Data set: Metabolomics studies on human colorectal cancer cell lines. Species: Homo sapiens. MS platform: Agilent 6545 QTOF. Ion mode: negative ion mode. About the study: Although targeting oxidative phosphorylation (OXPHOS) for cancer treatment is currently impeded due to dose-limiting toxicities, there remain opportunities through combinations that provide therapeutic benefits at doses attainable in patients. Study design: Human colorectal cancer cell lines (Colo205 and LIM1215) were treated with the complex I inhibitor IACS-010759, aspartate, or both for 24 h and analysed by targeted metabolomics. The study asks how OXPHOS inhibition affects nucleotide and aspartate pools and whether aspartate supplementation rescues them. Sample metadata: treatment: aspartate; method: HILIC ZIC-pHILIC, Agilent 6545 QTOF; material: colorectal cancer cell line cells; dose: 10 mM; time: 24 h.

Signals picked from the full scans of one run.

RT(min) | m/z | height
3.41 | 539.522 | 1.1e4
3.41 | 329.247 | 9.8e3
3.41 | 780.559 | 9.1e3
3.41 | 717.557 | 8.4e3
3.41 | 856.599 | 6.1e3
3.41 | 419.254 | 5.4e3
3.41 | 713.490 | 5.2e3
3.41 | 622.608 | 4.2e3
3.41 | 824.560 | 3.9e3
3.41 | 321.240 | 3.5e3
3.41 | 112.999 | 3.4e3
3.41 | 508.497 | 3.4e3
3.41 | 808.652 | 3.1e3
3.41 | 784.649 | 2.6e3
3.42 | 309.278 | 7.9e3
3.42 | 112.985 | 6.6e3
3.42 | 305.247 | 6.5e3
3.42 | 634.639 | 4.8e3
3.42 | 309.300 | 4.0e3
3.42 | 120.053 | 3.6e3
3.42 | 827.559 | 3.6e3
3.42 | 305.268 | 3.3e3
3.42 | 556.273 | 2.5e3
3.42 | 696.485 | 2.4e3
3.43 | 339.221 | 8.5e3
3.43 | 725.522 | 7.4e3
3.43 | 827.677 | 7.0e3
3.43 | 328.237 | 6.6e3
3.43 | 876.670 | 6.2e3
3.43 | 812.658 | 4.9e3
3.43 | 825.660 | 3.7e3
3.43 | 731.543 | 3.5e3
3.43 | 771.511 | 2.8e3
3.44 | 265.147 | 1.2e4
3.44 | 282.251 | 9.1e3
3.44 | 301.216 | 7.3e3
3.44 | 265.167 | 7.3e3
3.44 | 301.236 | 4.7e3
3.44 | 144.991 | 4.4e3
3.44 | 534.558 | 3.9e3
3.46 | 315.136 | 1.1e4
3.46 | 303.253 | 7.9e3
3.46 | 315.156 | 5.8e3
3.46 | 326.187 | 5.6e3
3.46 | 329.267 | 5.3e3
3.46 | 297.171 | 5.3e3
3.46 | 718.524 | 4.5e3
3.46 | 711.622 | 3.3e3
3.46 | 269.247 | 3.3e3
3.46 | 718.560 | 3.2e3
3.46 | 353.206 | 3.2e3
3.46 | 307.263 | 2.9e3
3.46 | 626.544 | 2.7e3
3.47 | 782.629 | 5.1e3
3.47 | 361.259 | 4.0e3
3.47 | 480.969 | 3.2e3
3.47 | 732.551 | 3.0e3
3.47 | 233.020 | 2.7e3
3.47 | 660.507 | 2.5e3
3.48 | 253.216 | 1.1e4
3.48 | 798.641 | 8.9e3
3.48 | 555.271 | 6.7e3
3.48 | 312.171 | 6.2e3
3.48 | 600.502 | 5.1e3
3.48 | 758.565 | 5.0e3
3.48 | 421.250 | 4.6e3
3.48 | 398.290 | 2.9e3
3.48 | 688.520 | 2.8e3
3.49 | 284.287 | 5.4e3
3.49 | 860.632 | 5.0e3
3.49 | 444.994 | 4.5e3
3.49 | 686.509 | 4.0e3
3.49 | 271.226 | 3.8e3
3.50 | 873.646 | 1.2e4
3.50 | 297.152 | 1.0e4
3.50 | 267.179 | 6.0e3
3.50 | 279.232 | 5.8e3
3.50 | 370.332 | 5.3e3
3.50 | 61.010 | 4.5e3
3.50 | 855.532 | 4.4e3
3.50 | 328.255 | 4.3e3
3.51 | 735.526 | 6.9e3
3.51 | 282.271 | 4.8e3
3.51 | 207.156 | 3.7e3
3.51 | 285.220 | 3.6e3
3.51 | 304.236 | 3.5e3
3.51 | 370.276 | 3.5e3
3.51 | 299.257 | 2.9e3
3.52 | 131.007 | 6.1e3
3.52 | 227.201 | 5.1e3
3.52 | 509.286 | 3.3e3
3.52 | 851.601 | 3.1e3
3.52 | 280.162 | 3.1e3
3.52 | 227.218 | 2.4e3
3.53 | 715.506 | 7.1e3
3.53 | 279.178 | 6.8e3
3.53 | 313.225 | 3.7e3
3.53 | 297.241 | 3.3e3
3.53 | 178.100 | 3.2e3
3.53 | 342.244 | 2.6e3
